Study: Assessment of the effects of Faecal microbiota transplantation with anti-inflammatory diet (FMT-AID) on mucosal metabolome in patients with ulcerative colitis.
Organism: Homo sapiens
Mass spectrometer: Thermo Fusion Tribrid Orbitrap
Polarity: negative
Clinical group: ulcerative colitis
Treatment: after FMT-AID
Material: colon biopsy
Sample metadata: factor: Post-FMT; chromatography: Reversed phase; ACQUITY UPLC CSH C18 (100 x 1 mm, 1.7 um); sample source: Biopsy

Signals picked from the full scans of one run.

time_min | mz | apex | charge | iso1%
3.21 | 173.539 | 3.4e4 | - | -
3.21 | 365.051 | 3.3e4 | - | -
3.21 | 465.019 | 2.4e4 | - | -
3.21 | 557.137 | 2.3e4 | - | -
3.21 | 385.010 | 2.2e4 | - | -
3.21 | 313.079 | 1.7e4 | - | -
3.21 | 550.165 | 1.6e4 | - | -
3.21 | 357.105 | 1.3e4 | - | -
3.21 | 412.043 | 1.0e4 | - | -
3.21 | 406.991 | 9.6e3 | - | -
3.21 | 160.070 | 8.4e3 | - | -
3.21 | 283.023 | 8.4e3 | - | -
3.21 | 418.059 | 8.3e3 | - | -
3.21 | 66.768 | 7.5e3 | - | -
3.21 | 501.966 | 5.7e3 | - | -
3.24 | 339.992 | 4.9e4 | - | -
3.24 | 267.065 | 2.7e4 | - | -
3.24 | 387.023 | 1.5e4 | - | -
3.24 | 267.026 | 1.5e4 | - | -
3.24 | 366.999 | 1.5e4 | - | -
3.24 | 479.984 | 1.4e4 | - | -
3.24 | 163.941 | 1.3e4 | - | -
3.24 | 343.090 | 1.1e4 | - | -
3.24 | 415.004 | 1.0e4 | - | -
3.24 | 387.032 | 1.0e4 | - | -
3.24 | 352.051 | 9.6e3 | - | -
3.24 | 336.059 | 5.6e3 | - | -
3.27 | 199.072 | 2.3e4 | - | -
3.27 | 218.067 | 2.1e4 | - | -
3.27 | 267.083 | 2.0e4 | - | -
3.27 | 533.006 | 9.0e3 | - | -
3.30 | 196.941 | 6.9e3 | - | -
3.33 | 404.179 | 1.0e5 | 1 | 17
3.33 | 90.994 | 2.0e4 | - | -
3.33 | 229.874 | 1.3e4 | - | -
3.33 | 376.086 | 1.0e4 | - | -
3.33 | 237.908 | 9.9e3 | - | -
3.33 | 158.893 | 8.3e3 | - | -
3.33 | 201.906 | 8.3e3 | - | -
3.33 | 227.894 | 7.9e3 | - | -
3.33 | 421.911 | 7.4e3 | - | -
3.33 | 232.932 | 5.1e3 | - | -
3.36 | 146.923 | 2.8e4 | - | -
3.36 | 205.936 | 1.8e4 | - | -
3.36 | 231.045 | 1.8e4 | - | -
3.36 | 107.016 | 1.3e4 | - | -
3.36 | 264.137 | 1.0e4 | - | -
3.36 | 248.919 | 9.1e3 | - | -
3.36 | 214.049 | 8.9e3 | - | -
3.36 | 440.889 | 8.9e3 | - | -
3.36 | 114.990 | 8.7e3 | - | -
3.36 | 472.166 | 8.1e3 | - | -
3.36 | 139.015 | 5.4e3 | - | -
3.39 | 285.909 | 9.3e4 | - | -
3.39 | 248.961 | 4.5e4 | - | -
3.39 | 335.891 | 4.1e4 | - | -
3.39 | 90.994 | 3.8e4 | - | -
3.39 | 241.883 | 2.3e4 | - | -
3.39 | 236.930 | 2.0e4 | - | -
3.39 | 186.929 | 1.7e4 | - | -
3.39 | 372.902 | 1.6e4 | - | -
3.39 | 148.919 | 1.3e4 | - | -
3.39 | 525.046 | 1.1e4 | - | -
3.39 | 364.027 | 1.0e4 | - | -
3.39 | 446.906 | 8.4e3 | - | -
3.39 | 390.063 | 7.9e3 | - | -
3.39 | 211.061 | 7.9e3 | - | -
3.39 | 237.062 | 7.0e3 | - | -
3.39 | 180.912 | 6.9e3 | - | -
3.39 | 102.949 | 6.8e3 | - | -
3.39 | 320.073 | 6.8e3 | - | -
3.39 | 199.098 | 6.7e3 | - | -
3.39 | 74.025 | 6.1e3 | - | -
3.39 | 254.982 | 5.4e3 | - | -
3.42 | 239.903 | 9.1e4 | - | -
3.42 | 422.086 | 3.4e4 | 1 | 20
3.42 | 410.032 | 2.5e4 | - | -
3.42 | 489.232 | 2.0e4 | - | -
3.42 | 414.044 | 1.8e4 | - | -
3.42 | 307.891 | 1.8e4 | - | -
3.42 | 261.851 | 1.7e4 | - | -
3.42 | 291.884 | 1.3e4 | - | -
3.42 | 160.893 | 1.3e4 | - | -
3.42 | 440.961 | 1.2e4 | - | -
3.42 | 258.916 | 1.2e4 | - | -
3.42 | 375.878 | 1.1e4 | - | -
3.42 | 290.967 | 9.8e3 | - | -
3.42 | 143.935 | 9.2e3 | - | -
3.42 | 171.947 | 8.2e3 | - | -
3.42 | 440.012 | 7.9e3 | - | -
3.42 | 265.851 | 6.4e3 | - | -
3.42 | 90.908 | 5.7e3 | - | -
3.44 | 310.931 | 4.5e4 | - | -
3.44 | 219.078 | 4.1e4 | - | -
3.44 | 304.914 | 3.4e4 | - | -
3.44 | 233.931 | 3.2e4 | - | -
3.44 | 404.015 | 3.2e4 | - | -
3.44 | 353.896 | 2.3e4 | - | -
3.44 | 378.919 | 1.9e4 | - | -
3.44 | 418.030 | 1.9e4 | - | -
